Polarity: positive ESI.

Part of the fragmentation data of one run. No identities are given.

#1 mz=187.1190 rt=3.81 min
77.0406,0.129
84.9687,0.152
86.9928,0.163
90.9459,0.135
91.0526,0.337
95.0840,0.101
99.0306,0.219
105.0154,0.112
106.0754,0.169
109.0658,1.000
109.8771,0.051
110.0681,0.174
116.9734,0.208
117.9791,0.219
127.0739,0.292
130.9661,0.096
132.1108,0.045
132.9673,0.169
137.0619,0.191
148.9674,0.208
162.9645,0.062
168.1823,0.112
169.1006,0.747
170.1035,0.157
171.0291,0.169
171.9774,0.141

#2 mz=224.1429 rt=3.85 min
77.0352,0.082
83.0116,0.065
91.0585,0.203
92.0576,0.320
93.0706,0.433
94.0768,0.126
95.0512,0.073
108.0681,0.068
119.0497,0.174
121.0545,0.075
121.0640,0.385
121.0831,0.070
130.0655,0.085
137.0476,0.080
153.0670,0.058
155.0202,0.061
165.0554,1.000
166.0584,0.123
171.0051,0.063
178.1242,0.070
178.9608,0.065
180.0499,0.070
182.0003,0.085
183.9696,0.073
196.0101,0.068
215.9084,0.058
215.9556,0.082
222.0951,0.073

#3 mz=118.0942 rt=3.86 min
75.0807,0.404
106.0045,0.426
113.9564,0.468
115.0572,1.000

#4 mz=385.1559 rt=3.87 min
88.0207,0.226
89.0234,0.047
92.0251,0.041
99.0382,0.054
134.0287,0.548
136.0616,1.000
137.0557,0.047
149.0614,0.041
156.0817,0.044
191.0990,0.042
219.1732,0.044
220.1283,0.052
226.0824,0.051
229.1239,0.054
232.0832,0.057
238.0799,0.041
250.0746,0.280
294.9614,0.048
307.8719,0.041
332.7552,0.042
372.9300,0.047

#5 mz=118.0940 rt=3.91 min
99.9498,0.487
105.0374,1.000
113.8714,0.308

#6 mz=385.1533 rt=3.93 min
88.0245,0.379
88.0286,0.328
102.0498,0.112
134.0272,1.000
134.0384,0.159
135.0531,0.142
136.0656,0.621
168.0989,0.116
194.0817,0.138
196.9864,0.116
200.1033,0.147
206.0741,0.121
210.1240,0.134
217.1270,0.112
219.0757,0.185
232.9072,0.112
246.0897,0.138
250.0711,0.319
250.1164,0.138
271.8725,0.116
273.0904,0.116
283.8806,0.134
293.9999,0.121
299.1777,0.147
310.1295,0.121
328.0388,0.116
330.8061,0.134
352.9029,0.125

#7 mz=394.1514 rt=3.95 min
130.0672,0.369
147.0766,0.763
149.0201,0.816
150.0255,0.382
160.0793,0.382
171.0211,0.408
174.0522,0.606
176.0748,0.369
186.0539,0.395
186.0810,0.395
188.9213,0.408
204.0748,0.395
206.9263,0.632
217.9579,0.434
222.1179,0.474
226.8886,0.618
229.0614,0.461
230.0192,0.434
247.0744,1.000
249.0584,0.632
254.8914,0.382
255.9532,0.421
267.9040,0.421
267.9591,0.369
287.1035,0.369
362.9377,0.461
363.8336,0.369
392.2444,0.447

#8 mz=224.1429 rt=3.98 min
91.0544,0.859
92.0618,0.094
93.0724,0.631
95.0497,0.114
100.9732,0.133
103.0566,0.208
108.0395,0.114
117.9819,0.086
120.0611,0.137
121.0629,0.365
121.0789,0.243
122.0672,0.110
123.9432,0.110
149.0296,0.149
154.0649,0.090
162.9821,0.129
165.0436,0.169
165.0550,1.000
165.0679,0.212
165.0936,0.106
166.0544,0.345
166.0845,0.114
167.0585,0.122
177.1285,0.098
181.0413,0.129
185.0733,0.173
197.8877,0.114
220.9740,0.094

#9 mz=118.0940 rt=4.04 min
90.9022,0.317
100.6704,0.171
105.5385,1.000

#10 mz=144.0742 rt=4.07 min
86.0544,0.068
90.9474,0.073
98.0020,0.068
98.0613,1.000
99.0611,0.163
116.9715,0.165
118.9399,0.073
118.9666,0.171
121.9793,0.041
126.0535,0.087
131.9754,0.060
144.0744,0.079

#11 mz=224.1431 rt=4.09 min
78.0408,0.105
79.0552,0.163
81.0346,0.071
89.0378,0.099
91.0525,0.605
92.0530,0.214
93.0700,0.595
94.0717,0.095
95.0452,0.109
102.0467,0.095
103.0528,0.085
105.0358,0.109
107.0489,0.088
118.0401,0.085
119.0502,0.119
119.0669,0.085
121.0644,1.000
122.0689,0.075
134.9766,0.112
136.0441,0.109
155.0297,0.075
159.9650,0.088
163.0363,0.208
165.0528,0.922
165.0628,0.173
166.0470,0.095
178.1180,0.078
222.1316,0.105

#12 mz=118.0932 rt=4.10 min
71.9271,0.625
92.0544,1.000
105.0657,0.813

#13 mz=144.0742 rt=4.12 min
98.0600,1.000
98.0721,0.183
98.0832,0.096
99.0565,0.044
99.0657,0.043
136.9499,0.042

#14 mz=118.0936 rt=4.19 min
71.9946,0.375
77.9799,0.438
106.0376,1.000
108.8477,0.406
115.0555,0.688

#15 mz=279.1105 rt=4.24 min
89.9392,0.086
118.9415,0.247
120.9518,0.120
135.9454,0.147
136.0744,0.082
136.9529,0.314
148.9897,0.239
149.0231,0.608
151.9575,0.190
152.0611,0.106
153.9549,0.531
158.9738,0.235
159.9679,0.100
162.9686,0.167
163.9766,0.143
167.9699,0.080
176.9833,1.000
177.9877,0.288
178.9956,0.196
194.9925,0.118
197.0085,0.118
203.0027,0.112
203.0164,0.094
203.9938,0.129
219.0557,0.457
220.0632,0.141
236.0304,0.090
238.0515,0.200

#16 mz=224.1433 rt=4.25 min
77.0386,0.123
79.0501,0.067
80.9437,0.088
83.0869,0.077
90.0503,0.096
91.0536,0.840
92.0592,0.155
92.0750,0.077
93.0691,1.000
94.0687,0.080
95.0473,0.131
103.0543,0.077
104.0576,0.067
113.9629,0.069
119.0478,0.253
119.0568,0.096
120.0494,0.080
121.0653,0.976
121.0865,0.091
122.0418,0.075
123.0382,0.072
135.0460,0.075
136.0458,0.077
137.0709,0.077
149.0278,0.080
165.0538,0.835
165.0779,0.085
178.1242,0.067

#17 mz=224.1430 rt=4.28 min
79.0533,0.111
91.0537,0.394
93.0690,0.644
94.0734,0.085
103.0603,0.092
105.0525,0.048
107.0472,0.055
119.0468,0.190
121.0657,0.509
121.1013,0.045
165.0545,1.000
165.0721,0.149
166.0569,0.099
178.1221,0.044
209.1319,0.093
211.1260,0.041

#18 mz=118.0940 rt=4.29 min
89.8601,1.000
103.0637,0.806
105.0374,1.000
109.9011,0.222

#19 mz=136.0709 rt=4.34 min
92.0236,0.500
95.0825,0.350
96.0313,0.700
97.0073,0.533
107.0568,0.317
108.0443,0.550
108.0586,0.200
108.1366,0.183
118.0717,0.450
119.0403,1.000
119.9622,0.200
120.0762,0.466

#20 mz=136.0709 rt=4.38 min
91.0511,0.082
92.0247,0.187
93.0367,0.070
94.0643,0.076
105.0338,0.193
105.0876,0.047
107.0505,0.085
117.9603,0.079
119.0359,1.000
120.0341,0.180
134.0747,0.063

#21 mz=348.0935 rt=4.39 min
84.0441,0.080
85.0279,0.053
94.0316,0.072
120.0377,0.093
130.0480,0.098
130.0829,0.069
136.0623,1.000
137.0655,0.061
164.9934,0.337
173.0188,0.053
187.1413,0.072
190.0888,0.077
201.0898,0.088
202.8781,0.056
203.9152,0.061
213.0321,0.077
218.8696,0.072
220.1011,0.072
239.1062,0.064
241.0488,0.069
249.1031,0.061
256.1198,0.090
257.9851,0.093
267.0078,0.093
282.8808,0.077
284.1567,0.074
320.0447,0.074
330.0603,0.080

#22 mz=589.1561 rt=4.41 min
133.0909,0.122
136.0610,0.243
188.9802,0.122
192.0567,0.122
223.9865,0.251
226.0014,0.239
235.9888,0.271
241.9980,0.180
248.9919,0.314
250.0026,0.937
259.0731,0.137
262.0093,0.200
266.0181,0.122
268.1045,0.196
269.0126,0.122
279.0012,0.231
280.0147,0.204
282.0112,0.145
337.0526,0.125
340.0305,1.000
340.0495,0.165
364.0526,0.129
371.1406,0.208
394.0432,0.216
453.0578,0.329
457.0982,0.243
468.2105,0.129
489.0946,0.122

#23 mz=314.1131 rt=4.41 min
97.0287,0.339
136.0615,1.000
137.0635,0.109
143.0158,0.043
164.0560,0.153
178.0708,0.065
296.0831,0.101

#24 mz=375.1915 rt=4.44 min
84.0455,0.123
129.0714,0.102
139.0440,0.065
147.0813,0.067
153.0538,0.078
156.0813,0.391
156.1001,0.192
157.0787,0.174
157.0898,0.149
166.0627,0.172
168.0681,0.102
183.0905,0.879
184.0968,0.192
185.1066,1.000
186.1128,0.202
230.1077,0.170
231.1090,0.104
238.0894,0.067
246.1161,0.113
246.1312,0.104
249.8768,0.072
266.0955,0.067
322.0910,0.070
330.1366,0.082
331.1728,0.245
331.1994,0.090
357.1533,0.127
358.1356,0.131

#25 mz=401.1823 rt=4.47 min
84.0455,0.172
136.0744,0.217
137.0494,0.172
164.0692,0.272
164.0894,0.211
177.0919,0.167
186.0852,0.172
194.0859,0.189
208.0615,0.228
221.0856,0.206
222.0749,0.172
225.9788,0.161
232.1112,0.278
238.0675,0.328
239.0778,0.211
239.1014,0.183
250.1164,0.300
256.0782,0.200
266.1116,0.339
273.1259,0.167
274.0931,0.167
287.8977,0.194
303.1359,0.178
317.1151,1.000
350.9070,0.194
365.1253,0.678
365.1375,0.733
383.1506,0.328

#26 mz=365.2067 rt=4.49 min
84.0455,0.100
91.0526,0.093
106.0644,0.203
121.0728,0.222
130.0672,0.109
139.0368,0.100
142.0001,0.087
143.0839,0.087
144.0064,0.113
152.0706,0.090
163.0309,0.093
165.0622,0.100
177.0348,0.084
187.1161,0.087
201.9895,0.113
215.8994,0.087
221.0947,0.103
226.9579,0.106
227.1020,0.190
244.1986,0.093
250.1189,0.267
250.1304,0.183
250.1600,0.087
251.0154,0.109
263.0925,0.100
310.1484,0.090
318.3272,0.090
347.1727,1.000

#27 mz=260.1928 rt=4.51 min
81.0691,0.237
84.0904,0.237
90.9495,0.281
102.9502,0.288
116.9665,0.230
117.9370,0.259
118.0854,0.813
118.9447,0.540
125.0860,0.237
131.9734,0.568
134.9712,0.403
148.9840,0.626
152.0715,0.345
153.9555,0.597
159.9701,0.684
162.9613,0.611
171.0892,0.237
174.9836,0.266
176.9866,1.000
177.9800,0.324
190.1036,0.317
196.0940,0.237
198.9011,0.266
201.1014,0.842
212.0876,0.396
215.1364,0.410
224.1026,0.237
245.0898,0.324

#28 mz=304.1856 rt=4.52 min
87.0785,0.051
98.0656,0.061
113.0675,0.053
128.0568,0.057
140.0766,0.055
141.0713,0.055
144.0762,0.078
160.0812,0.055
163.9313,0.055
170.0835,0.063
171.0914,0.140
173.1337,0.065
176.0016,0.053
182.0437,0.059
182.0829,0.057
184.1316,0.053
201.1006,1.000
201.1232,0.157
202.1015,0.156
203.0733,0.072
203.9348,0.057
231.0466,0.053
260.1765,0.416
260.1961,0.068
261.0282,0.053
261.1804,0.144
290.1567,0.080
295.1192,0.068

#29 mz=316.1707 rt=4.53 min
84.0455,0.152
84.0778,0.201
96.0433,0.152
103.0543,0.165
110.0890,0.183
115.0539,0.177
116.0560,0.152
130.0497,0.165
136.0592,0.360
141.0640,0.165
142.0895,0.159
179.0755,0.152
183.0903,0.152
184.1025,0.152
184.1129,0.165
187.1052,1.000
211.0882,0.171
230.0796,0.189
235.9659,0.177
236.1470,0.171
241.8528,0.165
243.9045,0.189
246.1305,0.274
253.1207,0.366
265.1425,0.159
270.0984,0.171
294.8615,0.183
300.2616,0.171

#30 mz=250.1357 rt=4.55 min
84.0441,0.059
92.0486,0.060
93.0721,0.053
94.0628,0.096
95.0766,0.059
104.1122,0.066
106.9998,0.055
107.9631,0.070
117.0555,0.163
118.0634,0.060
119.0333,0.180
121.0762,0.104
129.0747,0.098
130.0497,0.059
135.0549,0.060
135.0869,0.057
136.0610,1.000
136.0887,0.055
137.0425,0.095
159.1200,0.055
162.1015,0.119
162.9703,0.060
165.0307,0.059
186.1165,0.066
202.0938,0.121
203.0853,0.057
207.9683,0.059
211.9721,0.057
